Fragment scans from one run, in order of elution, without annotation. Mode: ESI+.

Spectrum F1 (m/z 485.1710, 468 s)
105.0379; 21 / 211.1123; 999 / 212.1169; 142 / 279.1698; 20 /
279.1833; 29

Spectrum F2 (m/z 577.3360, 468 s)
99.0496; 44 / 149.0185; 51 / 149.0255; 52 / 149.0334; 56 /
150.0887; 48 / 189.0523; 47 / 189.0634; 68 / 207.0660; 726 /
237.1610; 58 / 242.0913; 67 / 247.1003; 66 / 265.1156; 108 /
283.1831; 55 / 292.0610; 55 / 295.0609; 54 / 297.0403; 120 /
309.1397; 50 / 355.0831; 399 / 362.1653; 64 / 413.1254; 999 /
422.2301; 70 / 436.3366; 63 / 442.2633; 80 / 444.2181; 67 /
505.3462; 142 / 515.3589; 59 / 535.3143; 47 / 559.3416; 47

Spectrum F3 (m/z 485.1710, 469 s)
211.1129; 999 / 212.1153; 130 / 239.1428; 29 / 279.1729; 33 /
279.1856; 33 / 297.1931; 46 / 319.1835; 37 / 337.1765; 20 /
468.2877; 21

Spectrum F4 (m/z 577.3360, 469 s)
109.0626; 23 / 117.0530; 23 / 149.0166; 27 / 149.0254; 79 /
177.1455; 32 / 191.0716; 35 / 207.0646; 83 / 207.0711; 132 /
229.1417; 52 / 247.1073; 25 / 263.1331; 44 / 265.1112; 116 /
265.1233; 37 / 292.1209; 26 / 295.1373; 27 / 297.0334; 30 /
297.0436; 41 / 308.2000; 33 / 355.0807; 636 / 389.1746; 25 /
397.3312; 25 / 413.1241; 999 / 427.3784; 23 / 430.2630; 23 /
505.3362; 67 / 505.3522; 96 / 536.8220; 27 / 541.2341; 32

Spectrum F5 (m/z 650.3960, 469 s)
89.0634; 145 / 103.0398; 309 / 117.0952; 145 / 131.0726; 429 /
147.0637; 261 / 147.0849; 369 / 163.1041; 147 / 175.0957; 408 /
219.1338; 331 / 219.1426; 258 / 235.1279; 274 / 263.1678; 168 /
264.1711; 146 / 265.1039; 320 / 265.1237; 210 / 275.2021; 173 /
279.1516; 374 / 279.1781; 211 / 307.1883; 187 / 383.1992; 149 /
437.1485; 303 / 502.2104; 147 / 531.2757; 250 / 545.2953; 999 /
546.3057; 265 / 551.1152; 461 / 552.1158; 192 / 559.3104; 722

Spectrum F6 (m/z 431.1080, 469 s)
112.0754; 28 / 149.0249; 999 / 150.0314; 32 / 163.1586; 29 /
189.0582; 111 / 191.9530; 40 / 207.0685; 688 / 208.0638; 72 /
208.0722; 35 / 208.9573; 40 / 235.0943; 96 / 235.1078; 55 /
247.1043; 33 / 265.1064; 117 / 268.1942; 28 / 289.1199; 70 /
297.0367; 213 / 303.0924; 75 / 304.0796; 33 / 307.0799; 43 /
308.0882; 29 / 309.0859; 119 / 355.0725; 48 / 355.0883; 159 /
356.0780; 38 / 376.7146; 33 / 413.2845; 31 / 414.1699; 33

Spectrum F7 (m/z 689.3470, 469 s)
133.0937; 394 / 157.0535; 606 / 171.1241; 526 / 174.1544; 506 /
207.0714; 880 / 215.0873; 940 / 216.0878; 424 / 216.1078; 435 /
249.1686; 415 / 256.1613; 576 / 265.1003; 924 / 265.1155; 999 /
299.2006; 546 / 302.2330; 748 / 307.2201; 566 / 378.2807; 920 /
379.1976; 566 / 384.1939; 566 / 399.0945; 384 / 411.1656; 455 /
421.1518; 475 / 500.2804; 475 / 541.1532; 445 / 607.8325; 394 /
649.3015; 647 / 660.3578; 485 / 666.8606; 930 / 672.8807; 586

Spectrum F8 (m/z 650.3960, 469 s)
87.0442; 378 / 103.0414; 212 / 131.0754; 289 / 133.0862; 327 /
161.0979; 283 / 175.1151; 324 / 191.0859; 217 / 191.0988; 381 /
207.1292; 201 / 219.1264; 283 / 219.1407; 556 / 219.1479; 245 /
235.1118; 198 / 235.1300; 321 / 263.1588; 367 / 263.1767; 682 /
273.1904; 222 / 279.1535; 293 / 297.1812; 220 / 437.1410; 412 /
513.3257; 217 / 545.3021; 827 / 551.1097; 441 / 551.1323; 497 /
552.1126; 573 / 559.3124; 999 / 559.3278; 306 / 560.3245; 192

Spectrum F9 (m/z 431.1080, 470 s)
79.0589; 51 / 115.0590; 48 / 121.0338; 71 / 149.0268; 999 /
150.1415; 45 / 177.0560; 113 / 177.1319; 71 / 189.0589; 109 /
194.1310; 77 / 205.9712; 157 / 206.1231; 74 / 207.0566; 202 /
207.0664; 695 / 208.0636; 53 / 219.9832; 138 / 235.0947; 202 /
239.1287; 82 / 244.1045; 128 / 265.0995; 121 / 265.1112; 146 /
289.1190; 65 / 297.0392; 311 / 298.0451; 63 / 303.0956; 59 /
309.0829; 62 / 309.0958; 112 / 355.0815; 51 / 373.2098; 67

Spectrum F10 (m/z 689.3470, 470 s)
165.1765; 108 / 205.1205; 138 / 207.0602; 130 / 207.0730; 281 /
208.0684; 176 / 215.0905; 999 / 216.0969; 190 / 225.1212; 121 /
245.2189; 254 / 265.1084; 662 / 266.1191; 174 / 267.1110; 124 /
279.1577; 102 / 335.1056; 215 / 365.2657; 143 / 371.2276; 105 /
395.0953; 124 / 407.2411; 251 / 421.1707; 168 / 422.1604; 143 /
440.1389; 105 / 448.7716; 223 / 464.7086; 108 / 471.0086; 108 /
618.8002; 176 / 649.3638; 135 / 650.9943; 179 / 672.3141; 176

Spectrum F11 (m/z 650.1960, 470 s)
133.0912; 96 / 147.0691; 117 / 149.0247; 160 / 179.0891; 112 /
204.2100; 100 / 207.0800; 153 / 216.1040; 91 / 229.0470; 327 /
235.1285; 192 / 248.1438; 91 / 253.1704; 98 / 253.1844; 105 /
263.1737; 200 / 265.1080; 179 / 279.1571; 93 / 364.1102; 138 /
392.2224; 91 / 437.1425; 191 / 453.1160; 126 / 479.1347; 155 /
536.2944; 162 / 545.2979; 238 / 551.1147; 999 / 551.1459; 193 /
552.1172; 207 / 555.3430; 126 / 604.4525; 117 / 609.2410; 95

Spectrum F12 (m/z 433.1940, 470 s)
93.0757; 530 / 95.0942; 839 / 133.1018; 728 / 141.0233; 506 /
149.0230; 530 / 155.1324; 382 / 185.0432; 644 / 185.0526; 394 /
186.0918; 617 / 201.0540; 419 / 204.0157; 469 / 208.0746; 875 /
210.1514; 456 / 211.1049; 481 / 230.1306; 419 / 237.1173; 419 /
242.1752; 653 / 245.1218; 370 / 261.1711; 370 / 330.2420; 407 /
333.1705; 678 / 348.1450; 875 / 370.2343; 407 / 375.2097; 702 /
375.2270; 538 / 393.2951; 999 / 406.2193; 456 / 416.3119; 740

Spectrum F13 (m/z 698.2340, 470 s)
149.0173; 76 / 149.0264; 144 / 149.0349; 58 / 170.0744; 27 /
193.0482; 78 / 201.1344; 31 / 207.0661; 480 / 210.1857; 32 /
229.0776; 27 / 247.0639; 49 / 251.0947; 999 / 251.1062; 218 /
252.0993; 139 / 265.0851; 31 / 265.1077; 686 / 266.1237; 33 /
395.0881; 32 / 399.1148; 35 / 442.2610; 55 / 444.9670; 31 /
449.1947; 31 / 457.1528; 88 / 471.1691; 40 / 496.2592; 35 /
523.2754; 44 / 604.2252; 31 / 663.2258; 115 / 698.2240; 43

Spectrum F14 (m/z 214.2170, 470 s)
77.0407; 250 / 82.0800; 104 / 91.0523; 72 / 102.0456; 64 /
103.0539; 72 / 105.0471; 74 / 115.0558; 614 / 115.0662; 155 /
117.0732; 112 / 127.0557; 180 / 128.0622; 230 / 129.0758; 133 /
130.0719; 101 / 131.9312; 72 / 143.0861; 85 / 145.1237; 66 /
153.0686; 999 / 154.0771; 383 / 154.0848; 307 / 155.0865; 778 /
157.1126; 101 / 158.1042; 151 / 159.0830; 77 / 173.1042; 66 /
182.0805; 115 / 185.0616; 263 / 199.0799; 88 / 200.0842; 298

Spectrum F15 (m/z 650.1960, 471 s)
127.0476; 259 / 207.0728; 212 / 215.0896; 196 / 215.1013; 141 /
223.0310; 157 / 229.0462; 412 / 235.1148; 208 / 265.1084; 326 /
310.1468; 145 / 345.1603; 126 / 427.0859; 122 / 437.1473; 282 /
445.2481; 165 / 453.1119; 228 / 524.8715; 224 / 533.3450; 153 /
538.1588; 137 / 547.0377; 129 / 549.1801; 149 / 551.1151; 999 /
551.1346; 437 / 581.8668; 122 / 593.2571; 169 / 602.6298; 204 /
609.1592; 196 / 616.8076; 129 / 622.3904; 149 / 633.1628; 188

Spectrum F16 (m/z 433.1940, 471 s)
139.0082; 377 / 149.0284; 193 / 150.1045; 260 / 169.0477; 244 /
185.0467; 290 / 187.1061; 419 / 187.1181; 999 / 188.1614; 193 /
191.0263; 173 / 202.1522; 219 / 205.1666; 199 / 207.0676; 199 /
208.0124; 214 / 214.0846; 244 / 219.0999; 193 / 234.1156; 199 /
247.1017; 300 / 271.1176; 305 / 282.1729; 173 / 287.0872; 199 /
309.0815; 178 / 344.2292; 254 / 351.7684; 168 / 372.2064; 163 /
375.2104; 204 / 375.2328; 310 / 387.2278; 224 / 419.0692; 209

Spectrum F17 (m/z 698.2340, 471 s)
141.1258; 36 / 149.0161; 37 / 149.0253; 139 / 193.0475; 99 /
207.0667; 637 / 251.0942; 999 / 252.0999; 89 / 265.1094; 848 /
266.1082; 94 / 313.0688; 95 / 356.2099; 34 / 398.1877; 84 /
401.1737; 87 / 430.0368; 36 / 450.9884; 50 / 457.1429; 71 /
457.1689; 55 / 473.7453; 30 / 475.1988; 54 / 490.2393; 44 /
500.7446; 34 / 527.2043; 30 / 543.2803; 57 / 581.3505; 30 /
619.3128; 32 / 676.3808; 32 / 681.3593; 32 / 681.4111; 57

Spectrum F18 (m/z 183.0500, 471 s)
56.9476; 31 / 71.0505; 49 / 77.0350; 51 / 78.0493; 30 /
97.9712; 70 / 97.9782; 57 / 100.9684; 42 / 115.0532; 287 /
116.0555; 47 / 124.9376; 41 / 126.0524; 53 / 126.0596; 43 /
127.0553; 545 / 128.0589; 187 / 128.0673; 215 / 129.0702; 133 /
129.0809; 122 / 140.0622; 46 / 152.0624; 60 / 153.0714; 999 /
154.0782; 365 / 155.0868; 269 / 156.0894; 45 / 165.0705; 149 /
165.0788; 97 / 166.0803; 75 / 167.0941; 56 / 168.0593; 272

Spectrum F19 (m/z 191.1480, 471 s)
68.9838; 163 / 77.0361; 53 / 79.0564; 94 / 91.0535; 242 /
93.0706; 153 / 93.0772; 107 / 94.0756; 52 / 105.0722; 264 /
107.0841; 99 / 110.0109; 53 / 115.0552; 68 / 115.0613; 56 /
117.0713; 85 / 119.0876; 373 / 121.0790; 82 / 121.1011; 110 /
121.1093; 56 / 122.1094; 70 / 129.0693; 122 / 129.0759; 113 /
133.1068; 221 / 135.1207; 114 / 143.0848; 58 / 145.1060; 148 /
149.0989; 66 / 151.0565; 999 / 158.1142; 66 / 175.1176; 50

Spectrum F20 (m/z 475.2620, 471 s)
143.0499; 295 / 149.0307; 315 / 167.1539; 245 / 239.0740; 207 /
247.1024; 835 / 254.0555; 201 / 257.0910; 307 / 257.1943; 251 /
262.9884; 251 / 266.1177; 188 / 277.1711; 257 / 280.1295; 220 /
289.1787; 427 / 292.2241; 213 / 298.2530; 220 / 323.1452; 188 /
336.1598; 276 / 348.0729; 213 / 353.0681; 232 / 353.2767; 232 /
365.0952; 351 / 381.2545; 207 / 394.1443; 295 / 417.2356; 232 /
418.1824; 220 / 433.2135; 226 / 435.1115; 433 / 475.2615; 999

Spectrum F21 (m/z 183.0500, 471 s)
56.9492; 37 / 59.9375; 70 / 71.0513; 38 / 77.0401; 80 /
80.0069; 37 / 97.9707; 113 / 100.9584; 154 / 105.0656; 38 /
115.0564; 733 / 127.0538; 384 / 127.0620; 190 / 128.0662; 703 /
129.0664; 212 / 129.0755; 118 / 139.0555; 103 / 139.0633; 81 /
141.0671; 101 / 141.0750; 116 / 143.0794; 43 / 151.0563; 136 /
152.0571; 77 / 152.0670; 182 / 153.0709; 999 / 154.0797; 616 /
155.0866; 542 / 165.0683; 224 / 165.0804; 392 / 168.0590; 400

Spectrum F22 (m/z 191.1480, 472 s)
68.9754; 84 / 68.9828; 94 / 79.0546; 126 / 79.0586; 150 /
91.0521; 94 / 91.0648; 124 / 93.0700; 88 / 103.0595; 135 /
105.0708; 294 / 105.0749; 172 / 107.0884; 418 / 109.1021; 124 /
116.0575; 87 / 117.0686; 179 / 119.0854; 292 / 120.0944; 121 /
121.0995; 261 / 129.0674; 83 / 129.0739; 189 / 130.0777; 85 /
133.1056; 179 / 135.0810; 111 / 135.1129; 89 / 150.0443; 176 /
151.0498; 474 / 151.0572; 999 / 156.1016; 89 / 189.0687; 185

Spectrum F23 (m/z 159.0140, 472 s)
76.9335; 48 / 77.0403; 999 / 77.0467; 218 / 78.0452; 118 /
89.9380; 75 / 91.0527; 43 / 91.0589; 134 / 92.0599; 56 /
102.0498; 105 / 103.0554; 914 / 104.0546; 54 / 105.0318; 702 /
105.0407; 189 / 106.0409; 62 / 106.0739; 56 / 115.0516; 135 /
115.0576; 56 / 116.0524; 48 / 117.0685; 97 / 128.0659; 97 /
129.0688; 459 / 131.0494; 196 / 132.0499; 220 / 141.0752; 102 /
144.0597; 64 / 144.0845; 113 / 145.0912; 54

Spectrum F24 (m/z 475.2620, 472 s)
133.0555; 90 / 149.0317; 177 / 152.1080; 177 / 177.1164; 143 /
189.0555; 307 / 198.9989; 78 / 208.0758; 78 / 229.1309; 96 /
238.0338; 112 / 247.0996; 121 / 251.1448; 78 / 251.1680; 118 /
267.1719; 84 / 305.1767; 127 / 317.6952; 87 / 320.1355; 87 /
320.1638; 102 / 346.1759; 96 / 349.1956; 121 / 353.9465; 99 /
357.1622; 96 / 358.2042; 146 / 402.3112; 84 / 434.2090; 121 /
435.1100; 999 / 438.2265; 149 / 457.2736; 112 / 458.6922; 105

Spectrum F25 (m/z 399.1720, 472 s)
100.1117; 53 / 150.0411; 45 / 193.0629; 79 / 207.0688; 84 /
211.0573; 48 / 225.0719; 46 / 249.1722; 81 / 267.1243; 307 /
271.0882; 49 / 273.1494; 44 / 281.1364; 94 / 283.1165; 825 /
297.1317; 717 / 298.1362; 129 / 327.1453; 999 / 328.1448; 118 /
328.1698; 61 / 343.1370; 785 / 344.1431; 62 / 358.2046; 125 /
387.6922; 46

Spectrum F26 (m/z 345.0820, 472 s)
106.0734; 62 / 112.1124; 54 / 114.0977; 51 / 134.1068; 40 /
157.1113; 111 / 171.0891; 40 / 171.1246; 35 / 181.1386; 35 /
191.1099; 46 / 195.1153; 54 / 203.1097; 452 / 204.0330; 64 /
204.1001; 48 / 204.1118; 47 / 205.1173; 35 / 213.1264; 39 /
216.1302; 53 / 230.0436; 57 / 233.0671; 36 / 233.7739; 41 /
243.1897; 41 / 247.1681; 48 / 257.1179; 45 / 263.1904; 48 /
263.2119; 999 / 264.2107; 66 / 264.2216; 58 / 326.2874; 36

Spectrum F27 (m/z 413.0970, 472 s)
121.0321; 35 / 121.0381; 30 / 139.0791; 33 / 149.0244; 999 /
150.0293; 45 / 152.1060; 32 / 187.1143; 50 / 189.0542; 345 /
189.0612; 125 / 190.0597; 33 / 207.0649; 132 / 208.0768; 24 /
248.9328; 27 / 289.1193; 37 / 290.1228; 120 / 291.1069; 49 /
291.1189; 60 / 291.1809; 29 / 297.0396; 887 / 297.0512; 288 /
298.0414; 245 / 313.1658; 33 / 315.2495; 28 / 325.1877; 32 /
355.0821; 247 / 356.0952; 30 / 367.1977; 26 / 396.1474; 27

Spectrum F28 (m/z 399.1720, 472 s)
107.0898; 32 / 181.0860; 48 / 193.0490; 36 / 207.0666; 100 /
209.0782; 30 / 211.0610; 56 / 211.1750; 31 / 220.0912; 35 /
225.0777; 77 / 227.0593; 68 / 253.0746; 97 / 253.1908; 40 /
267.1210; 162 / 267.1304; 58 / 271.0815; 132 / 272.0927; 35 /
276.1283; 38 / 281.1394; 173 / 283.1165; 465 / 297.1310; 376 /
319.2265; 32 / 327.1429; 999 / 328.1468; 211 / 343.1396; 630 /
344.1412; 30 / 358.1420; 32 / 358.2115; 79 / 394.0934; 42

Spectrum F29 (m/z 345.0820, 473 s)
107.0427; 84 / 109.0619; 55 / 111.0835; 128 / 138.9721; 69 /
159.1169; 82 / 171.0878; 199 / 175.0433; 60 / 175.0730; 58 /
185.0993; 138 / 201.2031; 60 / 203.0822; 107 / 203.1063; 429 /
203.1145; 317 / 204.1109; 115 / 204.1440; 56 / 215.1044; 67 /
225.0666; 89 / 227.1485; 125 / 228.1492; 111 / 229.1221; 77 /
263.2145; 999 / 264.1733; 60 / 264.2093; 124 / 264.2271; 138 /
267.1615; 82 / 274.1975; 60 / 300.2462; 115 / 314.1983; 60

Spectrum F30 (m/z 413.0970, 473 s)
107.0535; 31 / 112.1215; 32 / 120.0796; 29 / 126.0586; 37 /
149.0246; 999 / 189.0559; 516 / 189.0658; 119 / 190.0627; 39 /
197.1392; 56 / 203.0781; 43 / 207.0625; 77 / 207.0704; 138 /
218.1064; 37 / 227.1749; 27 / 243.9855; 38 / 274.2252; 33 /
289.1138; 65 / 290.1180; 161 / 297.0388; 767 / 297.0536; 320 /
298.0411; 150 / 298.0560; 124 / 312.1665; 39 / 355.0789; 296 /
356.0903; 81 / 373.2062; 35 / 378.2983; 28 / 395.1467; 28

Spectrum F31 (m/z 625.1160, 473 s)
90.0610; 98 / 133.0850; 185 / 211.1038; 94 / 219.0966; 102 /
245.0252; 207 / 249.1248; 102 / 257.1026; 138 / 265.1047; 141 /
270.9663; 105 / 287.6985; 105 / 314.2393; 112 / 353.2204; 141 /
361.2032; 109 / 382.8153; 210 / 410.7278; 98 / 446.7477; 207 /
459.2329; 161 / 475.2807; 102 / 477.7506; 94 / 539.2475; 109 /
565.3724; 174 / 579.3439; 199 / 585.2958; 116 / 592.9528; 159 /
601.8440; 105 / 606.3746; 214 / 607.3495; 301 / 625.1226; 999

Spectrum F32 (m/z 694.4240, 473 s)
103.0385; 491 / 175.0975; 999 / 175.1149; 467 / 175.1243; 491 /
191.0907; 820 / 191.1034; 532 / 203.1499; 802 / 208.0703; 401 /
235.1194; 491 / 265.1580; 303 / 279.1511; 732 / 293.1821; 295 /
295.1805; 500 / 314.2827; 336 / 334.2201; 598 / 371.8513; 287 /
417.3094; 393 / 453.1259; 377 / 517.2587; 319 / 589.3311; 917 /
594.3233; 328 / 595.2089; 336 / 603.3416; 756 / 608.1210; 319 /
651.4191; 385 / 659.4113; 368 / 667.3530; 377 / 676.3698; 336

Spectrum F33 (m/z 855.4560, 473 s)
112.1139; 11 / 175.0819; 11 / 209.0908; 23 / 212.1270; 12 /
396.0283; 8 / 413.2584; 12 / 449.1700; 8 / 449.1960; 8 /
458.1163; 12 / 473.2451; 10 / 519.1407; 9 / 608.1912; 9 /
617.2575; 9 / 687.7345; 9 / 690.3763; 20 / 757.8320; 12 /
773.3558; 8 / 774.5079; 24 / 807.4199; 8 / 812.3726; 11 /
812.4114; 12 / 815.3270; 11 / 822.4266; 9 / 832.3173; 9 /
836.0212; 8 / 837.9816; 8 / 847.4395; 10 / 855.4575; 999

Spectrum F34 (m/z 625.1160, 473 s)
227.1339; 719 / 245.0265; 411 / 245.0429; 382 / 245.1524; 440 /
247.0625; 382 / 265.1123; 646 / 299.1572; 499 / 310.2353; 396 /
320.1641; 587 / 326.1844; 440 / 329.1378; 602 / 334.1588; 778 /
395.6855; 617 / 401.3189; 396 / 401.7146; 411 / 417.2499; 382 /
421.1521; 426 / 512.1739; 426 / 534.9926; 646 / 541.2715; 382 /
541.2867; 473 / 563.3900; 396 / 579.3431; 999 / 588.3334; 984 /
600.6718; 543 / 603.3514; 925 / 608.2586; 411 / 615.3179; 543

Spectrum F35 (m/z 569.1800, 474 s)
149.0257; 108 / 207.0685; 97 / 265.1083; 999 / 266.1180; 136 /
323.1585; 49 / 345.1310; 69 / 453.1203; 226 / 511.1565; 103

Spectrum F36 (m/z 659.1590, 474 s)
149.0252; 73 / 171.0061; 92 / 207.0678; 291 / 229.0493; 999 /
265.1064; 451 / 265.1262; 76 / 266.1194; 47 / 293.2186; 59 /
385.1788; 29 / 393.2369; 31 / 413.1186; 56 / 420.3089; 38 /
435.1041; 261 / 448.9355; 44 / 450.2276; 64 / 471.2790; 33 /
511.1682; 34 / 562.3820; 32 / 575.8993; 39 / 629.7178; 31 /
637.4102; 31 / 649.8229; 37

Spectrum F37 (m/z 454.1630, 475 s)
149.0242; 999 / 150.0258; 54 / 154.0728; 65 / 163.1224; 57 /
166.0486; 66 / 168.1427; 41 / 188.0705; 113 / 190.0561; 43 /
199.1015; 38 / 207.0658; 364 / 207.0758; 137 / 208.0713; 49 /
230.1167; 881 / 231.1285; 73 / 288.1582; 283 / 288.1734; 91 /
289.1706; 55 / 297.0501; 43 / 311.0918; 48 / 336.0895; 887 /
337.0859; 126 / 339.0847; 48 / 342.1813; 39 / 355.0966; 106 /
404.2481; 38 / 413.2010; 145 / 414.1799; 49 / 437.2075; 68

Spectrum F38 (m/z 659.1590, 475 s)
112.1183; 55 / 149.0270; 76 / 171.0072; 66 / 207.0644; 329 /
207.0774; 51 / 208.0717; 70 / 229.0481; 999 / 230.0485; 148 /
230.0587; 48 / 247.0614; 37 / 265.1010; 259 / 265.1175; 249 /
266.1201; 47 / 305.1032; 36 / 311.1835; 45 / 321.1411; 47 /
358.2090; 45 / 395.0844; 54 / 435.1080; 119 / 503.2281; 41 /
506.2885; 42 / 511.1679; 41 / 513.2366; 48 / 559.2656; 56 /
624.2566; 104

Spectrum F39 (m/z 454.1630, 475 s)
130.0341; 129 / 133.0820; 54 / 149.0229; 985 / 149.0386; 126 /
150.0255; 95 / 165.0945; 48 / 188.0724; 282 / 189.0634; 55 /
189.0759; 58 / 195.0714; 48 / 207.0630; 365 / 207.0724; 209 /
208.0720; 171 / 230.1144; 532 / 230.1253; 442 / 288.1645; 196 /
289.1600; 69 / 289.1723; 49 / 297.0432; 62 / 301.1515; 76 /
319.2209; 53 / 336.0891; 999 / 337.0780; 60 / 337.0904; 104 /
337.1028; 97 / 341.1887; 58 / 372.1816; 58 / 413.2738; 111

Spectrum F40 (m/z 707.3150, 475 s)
321.1501; 307 / 322.1512; 51 / 409.1851; 999 / 410.1872; 156 /
410.2134; 34 / 544.3176; 21 / 609.1602; 44

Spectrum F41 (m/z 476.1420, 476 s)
133.0724; 333 / 149.0169; 183 / 149.0231; 267 / 149.0293; 300 /
150.0229; 261 / 190.9933; 237 / 207.0686; 546 / 208.0648; 208 /
229.0468; 999 / 230.0660; 208 / 251.0701; 401 / 252.0737; 447 /
256.1419; 251 / 263.1248; 217 / 288.1616; 184 / 289.1577; 184 /
295.1635; 280 / 298.0449; 720 / 311.1287; 256 / 328.1558; 401 /
355.0849; 343 / 356.1031; 227 / 389.1771; 208 / 431.2643; 266 /
431.3217; 188 / 435.0998; 184 / 459.2921; 285 / 474.1993; 237

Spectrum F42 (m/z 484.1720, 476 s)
100.0499; 170 / 101.0581; 593 / 101.0647; 999 / 123.1233; 591 /
134.0787; 257 / 156.0714; 268 / 167.1165; 224 / 169.1063; 279 /
183.1263; 252 / 186.0808; 208 / 219.1748; 290 / 225.1371; 301 /
229.0466; 257 / 234.1682; 334 / 247.0634; 217 / 257.1615; 279 /
297.1343; 164 / 299.2114; 323 / 299.2773; 164 / 403.1107; 290 /
403.2346; 181 / 405.7144; 252 / 426.1587; 674 / 430.2332; 203 /
431.2502; 214 / 443.2054; 214 / 444.2296; 175 / 466.3016; 361

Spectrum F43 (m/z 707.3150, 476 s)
73.0347; 24 / 112.1123; 32 / 125.0800; 26 / 305.1160; 24 /
321.1516; 189 / 322.1538; 26 / 409.1843; 999 / 410.1868; 126 /
609.1666; 21 / 663.3212; 21 / 707.3181; 27

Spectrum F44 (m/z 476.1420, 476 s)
149.0169; 472 / 149.0274; 816 / 150.0308; 365 / 155.0354; 336 /
184.1140; 336 / 197.1259; 326 / 203.1125; 563 / 207.0702; 999 /
208.0683; 444 / 225.0781; 346 / 229.0511; 375 / 237.1735; 523 /
252.0714; 830 / 257.0979; 662 / 288.1655; 553 / 291.2697; 809 /
297.0409; 701 / 321.2358; 464 / 356.0865; 435 / 358.6572; 346 /
389.2693; 326 / 394.0898; 632 / 394.1129; 977 / 409.1851; 464 /
415.2361; 405 / 430.2082; 395 / 440.3120; 336 / 459.3097; 771

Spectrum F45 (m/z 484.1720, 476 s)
101.0536; 192 / 101.0599; 999 / 149.0271; 133 / 149.1324; 90 /
156.0608; 105 / 201.0491; 84 / 207.0700; 397 / 210.9917; 98 /
229.0541; 117 / 247.0608; 615 / 266.1372; 79 / 277.1208; 150 /
278.1392; 117 / 279.1847; 133 / 288.1490; 150 / 319.2078; 122 /
337.2324; 114 / 365.2016; 125 / 382.2842; 139 / 385.2894; 139 /
402.1313; 193 / 426.1466; 114 / 427.1604; 82 / 443.2045; 112 /
443.2510; 120 / 449.2589; 128 / 449.2921; 82 / 466.2662; 174

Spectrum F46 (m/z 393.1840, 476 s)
69.0685; 66 / 94.0634; 129 / 95.0858; 87 / 107.0660; 236 /
107.0743; 230 / 119.0564; 119 / 121.1027; 105 / 149.1021; 77 /
187.1145; 133 / 192.1020; 119 / 194.1150; 999 / 195.1167; 89 /
200.0768; 68 / 216.0799; 66 / 234.1287; 103 / 236.2021; 119 /
240.1680; 82 / 255.1578; 98 / 275.0915; 77 / 283.1752; 77 /
293.1526; 391 / 293.1917; 206 / 305.1180; 87 / 311.1651; 147 /
312.1911; 103 / 319.1969; 138 / 375.1860; 140 / 375.2775; 84

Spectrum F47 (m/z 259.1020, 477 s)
91.0527; 90 / 91.0599; 125 / 105.0668; 112 / 105.0743; 344 /
106.0382; 70 / 107.0891; 59 / 119.0889; 70 / 127.0523; 84 /
127.0591; 85 / 128.0603; 124 / 128.0664; 157 / 129.0692; 161 /
129.0762; 63 / 141.0732; 60 / 142.0808; 86 / 143.0869; 485 /
144.0855; 125 / 144.0943; 75 / 157.1024; 999 / 158.1003; 95 /
158.1111; 105 / 171.0860; 59 / 172.0826; 93 / 180.0946; 124 /
185.1130; 62 / 185.1323; 244 / 195.1272; 85 / 241.1414; 62

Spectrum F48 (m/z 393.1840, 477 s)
94.0611; 194 / 94.0662; 189 / 107.0677; 332 / 133.0979; 127 /
145.1045; 147 / 163.0502; 120 / 190.0393; 134 / 194.1041; 271 /
194.1182; 999 / 195.1252; 404 / 199.1177; 113 / 201.1387; 116 /
213.0777; 113 / 214.0860; 120 / 217.1310; 99 / 229.0777; 123 /
257.1529; 103 / 265.1669; 151 / 277.0791; 106 / 293.1507; 268 /
305.1570; 116 / 311.1626; 370 / 312.2005; 147 / 331.2586; 147 /
335.1926; 106 / 346.2193; 113 / 353.1708; 144 / 353.1930; 521

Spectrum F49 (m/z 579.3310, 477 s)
99.9797; 77 / 149.0246; 861 / 150.0276; 161 / 197.0469; 116 /
207.0678; 999 / 224.0945; 90 / 240.1381; 73 / 242.1696; 107 /
250.1112; 107 / 265.1217; 97 / 278.1028; 84 / 297.0440; 109 /
310.1260; 73 / 355.0717; 73 / 355.0874; 114 / 355.1046; 116 /
367.1169; 163 / 389.1559; 77 / 406.2315; 122 / 413.1098; 96 /
413.1274; 302 / 414.1303; 79 / 414.1553; 127 / 431.1453; 208 /
491.2807; 82 / 517.3037; 86 / 539.1613; 88 / 561.1367; 84

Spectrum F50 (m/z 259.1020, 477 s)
91.0535; 289 / 92.0609; 97 / 105.0326; 97 / 105.0403; 93 /
105.0656; 90 / 105.0706; 102 / 107.0919; 124 / 115.0550; 129 /
128.0605; 397 / 129.0672; 185 / 129.0733; 130 / 131.0563; 77 /
136.9335; 73 / 139.0816; 165 / 142.0797; 313 / 143.0858; 698 /
144.0886; 91 / 157.1031; 999 / 167.0804; 90 / 169.1062; 72 /
171.0792; 218 / 171.1126; 77 / 181.0988; 83 / 185.1367; 227 /
188.1185; 109 / 195.1185; 73 / 213.1267; 118 / 241.1225; 73

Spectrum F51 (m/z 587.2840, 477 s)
85.0685; 468 / 99.0078; 352 / 109.1076; 207 / 149.0213; 283 /
189.0807; 269 / 207.0716; 999 / 229.0448; 220 / 229.0547; 227 /
247.0963; 448 / 297.1931; 234 / 315.6805; 269 / 339.0833; 193 /
355.0747; 420 / 366.1379; 227 / 390.2289; 220 / 399.1202; 193 /
413.1163; 314 / 413.1353; 739 / 446.2392; 331 / 459.1726; 696 /
468.2415; 227 / 471.1644; 262 / 489.3629; 510 / 503.2738; 207 /
510.1609; 234 / 527.7762; 255 / 559.2886; 200 / 569.3334; 200

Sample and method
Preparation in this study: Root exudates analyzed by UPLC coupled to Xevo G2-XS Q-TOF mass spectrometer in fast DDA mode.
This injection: run type: pooled QC
Data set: CoverCrop RootExudates LCMS/MS DDA
